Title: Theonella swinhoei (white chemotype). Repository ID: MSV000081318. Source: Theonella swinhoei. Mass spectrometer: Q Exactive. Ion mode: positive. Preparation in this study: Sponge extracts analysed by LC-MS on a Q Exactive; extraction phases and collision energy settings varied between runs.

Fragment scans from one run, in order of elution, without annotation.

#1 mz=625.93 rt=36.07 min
# > 10 %
284.2662 / 283.2630 / 227.2004 / 199.1693 / 171.1380 / 133.0860
# ≤ 10 %
301.1037 / 299.0618 / 257.0782 / 213.0524 / 200.1728 / 177.1121 / 175.1329 / 172.1416 / 169.0262 / 157.1224 / 151.0155 / 142.0508

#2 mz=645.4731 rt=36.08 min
# > 10 %
307.2627 / 301.1030 / 301.0598 / 300.0612 / 299.0613 / 257.0780 / 256.2634 / 233.1743 / 213.0524 / 195.0419 / 177.1123 / 175.1329 / 169.0260 / 164.0638 / 157.1224 / 151.0155 / 149.0234 / 142.0508

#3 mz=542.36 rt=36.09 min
# > 10 %
362.1378 / 299.0610 / 257.0783 / 256.2632 / 233.1745 / 228.2040 / 227.2004 / 213.0518 / 177.1122 / 175.1331 / 169.0262 / 157.1224 / 151.0155
# ≤ 10 %
301.1031 / 301.0593 / 264.0660 / 257.2660 / 176.1359

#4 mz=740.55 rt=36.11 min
# > 10 %
310.2818 / 309.2786 / 283.2630
# ≤ 10 %
311.2852 / 299.0615 / 284.2662 / 175.1330

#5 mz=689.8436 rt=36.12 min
# > 10 %
299.0617 / 233.1749 / 176.1363 / 175.1330 / 159.1381 / 157.1223
# ≤ 10 %
367.2676 / 309.2272 / 307.2631 / 301.0594 / 300.0618 / 291.2160 / 285.0090 / 251.1852 / 234.1789 / 173.1174 / 169.0261 / 149.0236

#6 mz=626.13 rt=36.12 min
# > 10 %
284.2664 / 283.2631 / 227.2006 / 199.1694 / 171.1380
# ≤ 10 %
299.0618 / 257.0778 / 213.0529 / 200.1726 / 177.1124 / 175.1332 / 172.1415 / 169.0261 / 151.0157 / 142.0509 / 133.0861

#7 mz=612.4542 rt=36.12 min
# > 10 %
357.2032 / 356.0707 / 355.0695 / 300.0623 / 299.0618 / 286.0100 / 285.0096 / 284.2665 / 283.2631 / 256.2629 / 239.0949 / 233.1746 / 227.2006 / 175.1330 / 157.1225 / 149.0235 / 133.0862 / 133.0650

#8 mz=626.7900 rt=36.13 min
# > 10 %
284.2665 / 283.2632 / 227.2006 / 199.1693 / 171.1382
# ≤ 10 %
299.0616 / 285.2695 / 256.2624 / 213.0524 / 200.1728 / 177.1123 / 175.1331 / 169.0261 / 151.0155 / 133.0862

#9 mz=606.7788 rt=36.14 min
# > 10 %
283.2628 / 199.1693 / 171.1379 / 169.0261 / 151.0155 / 133.0861
# ≤ 10 %
307.2635 / 300.0619 / 299.0618 / 257.0786 / 227.2001 / 213.0520 / 200.1723 / 195.0419 / 177.1124 / 175.1330 / 149.0235 / 142.0508

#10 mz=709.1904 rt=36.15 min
# > 10 %
299.0616 / 233.1745 / 175.1330 / 159.1379 / 157.1225
# ≤ 10 %
452.9472 / 445.3159 / 367.2681 / 309.2272 / 300.0619 / 291.2152 / 251.1849 / 234.1768 / 215.1649 / 193.1440 / 176.1359 / 173.1176 / 158.1258

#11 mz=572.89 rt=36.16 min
# > 10 %
468.3838 / 301.1042 / 299.0620 / 257.0779 / 256.2636 / 227.2002 / 213.0524 / 195.0425 / 179.0641 / 177.1123 / 175.1329 / 169.0262 / 157.1224 / 151.0157 / 142.0508 / 133.0861 / 125.0001 / 120.0380

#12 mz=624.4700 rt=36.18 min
# > 10 %
283.2630 / 199.1693 / 171.1380
# ≤ 10 %
299.0618 / 227.2007 / 200.1727 / 177.1122 / 172.1414 / 169.0261 / 151.0155 / 142.0507 / 133.0860

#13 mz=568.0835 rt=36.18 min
# > 10 %
425.8271 / 340.3211 / 299.0615 / 283.2628 / 256.2633 / 255.2319 / 233.1749 / 227.2006 / 175.1331 / 157.1224 / 133.0861
# ≤ 10 %
481.8172 / 426.8285 / 362.1391 / 307.2636 / 300.0626 / 264.0655 / 228.2044

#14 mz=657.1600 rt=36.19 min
# > 10 %
583.2496 / 582.2468 / 581.2440 / 526.1833 / 525.1788 / 323.1852 / 307.2625 / 300.0614 / 299.0616 / 285.0089 / 284.2663 / 283.2631 / 267.1223 / 259.1698 / 233.1747 / 227.2005 / 175.1329 / 157.1223

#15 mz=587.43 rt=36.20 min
# > 10 %
585.3959 / 307.2630 / 300.0622 / 299.0618 / 257.0782 / 256.2633 / 228.2041 / 227.2006 / 213.0525 / 195.0419 / 177.1127 / 175.1329 / 169.0262 / 157.1225 / 151.0155 / 142.0508 / 133.0861 / 125.0001

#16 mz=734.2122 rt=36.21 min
# > 10 %
299.0616 / 291.2162 / 233.1747 / 176.1364 / 175.1330 / 159.1381 / 157.1224
# ≤ 10 %
679.4596 / 621.4190 / 563.3766 / 455.3992 / 367.2691 / 355.0700 / 309.2270 / 307.2632 / 301.0602 / 300.0621 / 173.1172

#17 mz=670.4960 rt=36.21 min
# > 10 %
284.2663 / 283.2630 / 227.2006
# ≤ 10 %
299.0616 / 285.2687 / 233.1746 / 175.1330 / 157.1223

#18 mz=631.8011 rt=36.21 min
# > 10 %
629.4245 / 500.4099 / 355.0695 / 311.2946 / 307.2638 / 301.0594 / 300.0622 / 299.0616 / 285.0082 / 233.1747 / 228.2041 / 227.2007 / 177.1125 / 175.1329 / 157.1223 / 151.0154 / 149.0233 / 133.0860

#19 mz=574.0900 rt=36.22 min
# > 10 %
468.3838 / 301.1045 / 299.0614 / 257.0782 / 256.2632 / 213.0524 / 195.0417 / 179.0635 / 177.1124 / 175.1329 / 169.0261 / 164.0636 / 157.1223 / 151.0154 / 142.0509 / 133.0861 / 125.0001 / 120.0379

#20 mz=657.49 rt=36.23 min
# > 10 %
583.2487 / 582.2463 / 526.1836 / 323.1853 / 307.2630 / 301.0592 / 300.0623 / 299.0615 / 285.0083 / 284.2662 / 283.2636 / 267.1226 / 259.1689 / 233.1747 / 228.2037 / 227.2005 / 175.1330 / 157.1223

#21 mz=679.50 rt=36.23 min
# > 10 %
310.2818 / 309.2786 / 299.0616
# ≤ 10 %
311.2874 / 307.2629 / 301.0597 / 300.0620 / 285.0088 / 175.1331

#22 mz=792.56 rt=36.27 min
# > 10 %
382.2332 / 363.9402 / 355.0694 / 307.2628 / 301.0597 / 300.0620 / 299.0617 / 285.0092 / 257.0783 / 213.0522 / 177.1123 / 175.1330 / 169.0261
# ≤ 10 %
790.5414 / 353.2078 / 301.1019 / 281.0501 / 227.2006

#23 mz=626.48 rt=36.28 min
# > 10 %
284.2663 / 283.2630 / 199.1693 / 171.1380
# ≤ 10 %
227.2004 / 200.1727 / 172.1416 / 169.0261 / 151.0155 / 133.0860

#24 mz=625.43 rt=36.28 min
# > 10 %
284.2661 / 283.2629 / 199.1692 / 171.1379
# ≤ 10 %
200.1727 / 172.1411 / 133.0860

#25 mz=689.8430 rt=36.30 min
# > 10 %
355.0688 / 301.0599 / 300.0614 / 299.0618 / 285.0092 / 233.1752 / 176.1361 / 175.1329 / 157.1224 / 149.0236
# ≤ 10 %
309.2249 / 307.2630 / 291.2160 / 234.1783 / 177.1120 / 169.0258 / 159.1380 / 158.1250

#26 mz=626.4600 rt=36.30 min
# > 10 %
284.2663 / 283.2629 / 199.1693 / 171.1379
# ≤ 10 %
227.2005 / 200.1730 / 172.1410 / 133.0860

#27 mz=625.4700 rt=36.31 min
# > 10 %
284.2662 / 283.2629 / 199.1693 / 171.1380
# ≤ 10 %
200.1726 / 172.1413 / 169.0260 / 151.0154 / 133.0860

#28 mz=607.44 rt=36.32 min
# > 10 %
283.2630 / 199.1693 / 171.1380
# ≤ 10 %
299.0618 / 200.1727 / 177.1125 / 175.1332 / 172.1416 / 169.0261 / 151.0155 / 133.0861

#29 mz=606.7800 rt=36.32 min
# > 10 %
299.0617 / 283.2628 / 200.1728 / 199.1693 / 175.1329 / 171.1380 / 169.0262 / 151.0156 / 133.0860
# ≤ 10 %
307.2638 / 257.0788 / 227.2004 / 213.0527 / 195.0413 / 177.1122 / 174.9925 / 172.1412 / 157.1222

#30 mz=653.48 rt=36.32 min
# > 10 %
581.2428 / 525.1801 / 284.2662 / 283.2629
# ≤ 10 %
637.3049 / 582.2462 / 526.1837 / 469.1169 / 393.0859 / 337.0237 / 310.2820 / 309.2785 / 300.0621 / 299.0616 / 285.0083 / 259.1692 / 227.2005 / 175.1330

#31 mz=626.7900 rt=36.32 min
# > 10 %
284.2662 / 283.2629 / 199.1693 / 171.1379
# ≤ 10 %
285.2693 / 227.2005 / 200.1726 / 172.1415 / 133.0860

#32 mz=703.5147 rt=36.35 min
# > 10 %
701.4781 / 299.0613 / 285.0096 / 233.1742 / 175.1328 / 169.0262 / 157.1220
# ≤ 10 %
659.0043 / 430.9221 / 355.0702 / 309.2269 / 300.0602 / 281.0503 / 234.0388 / 227.2006 / 177.1119 / 176.1369 / 159.1380

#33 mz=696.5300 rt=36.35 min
# > 10 %
310.2818 / 309.2785 / 283.2629
# ≤ 10 %
581.2407 / 525.1787 / 311.2863 / 299.0612 / 284.2662 / 233.1748 / 175.1330

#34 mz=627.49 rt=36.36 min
# > 10 %
284.2662 / 283.2629 / 227.2004
# ≤ 10 %
299.0618 / 285.2695 / 200.1725 / 199.1692 / 172.1412 / 171.1379 / 133.0861

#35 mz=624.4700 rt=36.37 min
# > 10 %
283.2629 / 199.1693 / 171.1379
# ≤ 10 %
299.0611 / 200.1725 / 172.1412 / 151.0155 / 133.0860

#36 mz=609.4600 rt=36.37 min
# > 10 %
284.2664 / 283.2629 / 199.1693 / 171.1380
# ≤ 10 %
355.0700 / 299.0615 / 285.0092 / 239.0944 / 227.2005 / 200.1730 / 174.9924 / 172.1415 / 169.0261 / 151.0159 / 133.0861

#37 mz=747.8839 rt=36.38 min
# > 10 %
377.1960 / 355.0692 / 321.1324 / 307.2628 / 301.0590 / 300.0620 / 299.0614 / 285.0085 / 257.0781 / 233.1743 / 227.2003 / 213.0521 / 177.1120 / 175.1329 / 169.0260 / 157.1223
# ≤ 10 %
362.1386 / 359.0273

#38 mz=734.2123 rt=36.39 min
# > 10 %
299.0612 / 291.2166 / 233.1748 / 175.1329 / 157.1223
# ≤ 10 %
679.4593 / 621.4174 / 563.3756 / 505.3345 / 447.2917 / 425.3106 / 367.2675 / 309.2264 / 251.1855 / 234.1785 / 176.1363 / 173.1172 / 159.1379

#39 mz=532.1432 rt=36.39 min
# > 10 %
530.4129 / 516.2467 / 515.2441 / 502.4258 / 426.7979 / 409.3461 / 299.0607 / 270.1081 / 233.1747 / 227.2005 / 177.1124 / 177.0887 / 176.1359 / 175.1330 / 169.0263 / 157.1223 / 151.0154
# ≤ 10 %
171.1377

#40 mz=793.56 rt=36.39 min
# > 10 %
307.2625 / 299.0618 / 257.0779 / 213.0522 / 187.0367 / 177.1122 / 169.0260
# ≤ 10 %
397.2337 / 363.9409 / 355.0699 / 353.2095 / 301.1038 / 301.0594 / 300.0622 / 285.0096 / 229.2157 / 175.1333 / 170.0298

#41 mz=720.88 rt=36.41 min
# > 10 %
704.6098 / 355.0696 / 309.2782 / 300.0610 / 299.0616 / 233.1751 / 175.1331 / 157.1223
# ≤ 10 %
660.5757 / 528.4940 / 447.2923 / 367.2693 / 309.2261 / 291.2140 / 285.0070 / 177.1118 / 176.1362 / 159.1379

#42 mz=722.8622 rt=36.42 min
# > 10 %
310.2814 / 309.2787 / 299.0614 / 233.1749 / 175.1330 / 157.1225
# ≤ 10 %
704.6070 / 616.5518 / 355.1606 / 307.2627 / 300.0624 / 291.2162 / 285.0111 / 282.2778 / 258.2327 / 199.1308 / 176.1362 / 159.1380

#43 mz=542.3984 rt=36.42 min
# > 10 %
299.0610 / 233.1743 / 228.2030 / 227.2004 / 175.1331 / 169.0263 / 157.1224 / 151.0156
# ≤ 10 %
359.0266 / 257.0794 / 234.1784 / 213.0520 / 199.1694 / 195.0425 / 180.0803 / 177.1125 / 176.1364 / 173.0589

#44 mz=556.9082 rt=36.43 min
# > 10 %
357.0677 / 356.0698 / 355.0694 / 301.1042 / 300.0625 / 299.0613 / 287.0070 / 286.0095 / 285.0095 / 257.0783 / 233.1745 / 225.0419 / 224.0643 / 223.0637 / 213.0523 / 177.1121 / 175.1329 / 169.0261

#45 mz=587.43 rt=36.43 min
# > 10 %
307.2621 / 305.2656 / 304.2611 / 300.0612 / 299.0620 / 257.0772 / 256.2631 / 228.2039 / 227.2004 / 213.0519 / 195.0418 / 177.1122 / 175.1331 / 169.0260 / 157.1222 / 151.0155 / 133.0861 / 125.0000

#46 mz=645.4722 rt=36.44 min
# > 10 %
355.0683 / 311.2938 / 307.2625 / 301.0610 / 300.0615 / 299.0615 / 285.0091 / 233.1737 / 227.2003 / 175.1329 / 169.0261 / 157.1223 / 149.0235
# ≤ 10 %
362.1390 / 281.0501 / 264.0645 / 255.2305 / 177.1121

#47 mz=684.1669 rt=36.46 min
# > 10 %
403.2813 / 360.0297 / 359.0283 / 355.0691 / 353.2672 / 307.2620 / 301.0605 / 300.0619 / 299.0618 / 285.0092 / 283.2636 / 255.2320 / 233.1749 / 228.2035 / 227.2004 / 225.0432 / 175.1330 / 157.1224

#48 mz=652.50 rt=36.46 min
# > 10 %
581.2427 / 310.2818 / 309.2785 / 283.2629
# ≤ 10 %
637.3053 / 525.1802 / 393.0857 / 311.2863 / 299.0615 / 284.2663 / 175.1331

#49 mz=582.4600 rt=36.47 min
# > 10 %
284.2661 / 283.2629 / 227.2004 / 133.0860
# ≤ 10 %
340.3206 / 301.1044 / 257.0780 / 213.0524 / 199.1692 / 195.0414 / 177.1122 / 171.1379 / 169.0260 / 164.0638 / 151.0155 / 142.0507 / 125.0000

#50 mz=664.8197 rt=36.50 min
# > 10 %
593.4396 / 592.4406 / 445.3111 / 359.0278 / 355.0702 / 354.2092 / 309.2801 / 307.2625 / 301.0597 / 300.0623 / 299.0616 / 285.0083 / 233.1740 / 227.2003 / 175.1330 / 157.1221
# ≤ 10 %
367.1124 / 355.2127

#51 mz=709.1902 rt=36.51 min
# > 10 %
445.3138 / 307.2623 / 300.0621 / 299.0618 / 291.2157 / 283.2624 / 233.1747 / 175.1329 / 157.1224
# ≤ 10 %
367.2686 / 355.0706 / 309.2271 / 301.0584 / 285.0094 / 251.1854 / 234.1771 / 176.1366 / 159.1382

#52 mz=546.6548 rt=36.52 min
# > 10 %
299.0616 / 263.1279 / 233.1746 / 175.1330 / 157.1224
# ≤ 10 %
426.7958 / 367.2684 / 307.2617 / 300.0608 / 291.2165 / 270.2787 / 251.1854 / 234.1777 / 227.2010 / 176.1364 / 173.1177 / 169.0262 / 159.1379

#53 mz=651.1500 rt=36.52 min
# > 10 %
310.2817 / 309.2785 / 283.2629
# ≤ 10 %
299.0615 / 175.1330

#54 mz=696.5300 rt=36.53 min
# > 10 %
310.2820 / 309.2787 / 283.2631
# ≤ 10 %
581.2433 / 525.1807 / 311.2854 / 300.0618 / 299.0616 / 284.2664 / 233.1748 / 175.1331 / 157.1224

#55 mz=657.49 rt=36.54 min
# > 10 %
582.2468 / 526.1831 / 430.2363 / 429.2329 / 416.1458 / 325.2706 / 323.1846 / 300.0621 / 299.0615 / 284.2663 / 283.2626 / 267.1225 / 259.1694 / 233.1746 / 227.2005 / 195.0839 / 175.1329 / 157.1224

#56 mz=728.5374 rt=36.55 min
# > 10 %
299.0610 / 283.2627 / 233.1749 / 176.1365 / 175.1329 / 159.1380 / 157.1223
# ≤ 10 %
367.2684 / 355.0692 / 309.2263 / 307.2626 / 300.0613 / 291.2158 / 251.1844 / 215.1648 / 193.1436 / 173.1175 / 158.1256

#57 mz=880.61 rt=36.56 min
# > 10 %
878.5861 / 371.2188 / 355.0689 / 311.2938 / 301.1040 / 300.0602 / 299.0611 / 285.0084 / 257.0782 / 231.0620 / 229.2156 / 213.0520 / 187.0364 / 185.1905
# ≤ 10 %
599.4492 / 327.1942 / 307.2628 / 301.0594

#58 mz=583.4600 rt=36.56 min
# > 10 %
284.2663 / 283.2629 / 227.2005
# ≤ 10 %
340.3207 / 304.2606 / 285.2689 / 169.0259 / 151.0156 / 133.0860 / 125.0000

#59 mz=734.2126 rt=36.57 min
# > 10 %
679.4667 / 299.0614 / 233.1745 / 175.1330 / 157.1223
# ≤ 10 %
621.4152 / 563.3749 / 505.3326 / 447.2916 / 367.2677 / 355.0706 / 300.0617 / 291.2157 / 285.0089 / 251.1855 / 234.1781 / 176.1360 / 159.1380

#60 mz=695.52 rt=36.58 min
# > 10 %
310.2819 / 309.2787 / 283.2631
# ≤ 10 %
581.2429 / 525.1825 / 355.0708 / 307.2622 / 300.0621 / 299.0614 / 285.0087 / 233.1746 / 175.1330 / 157.1225
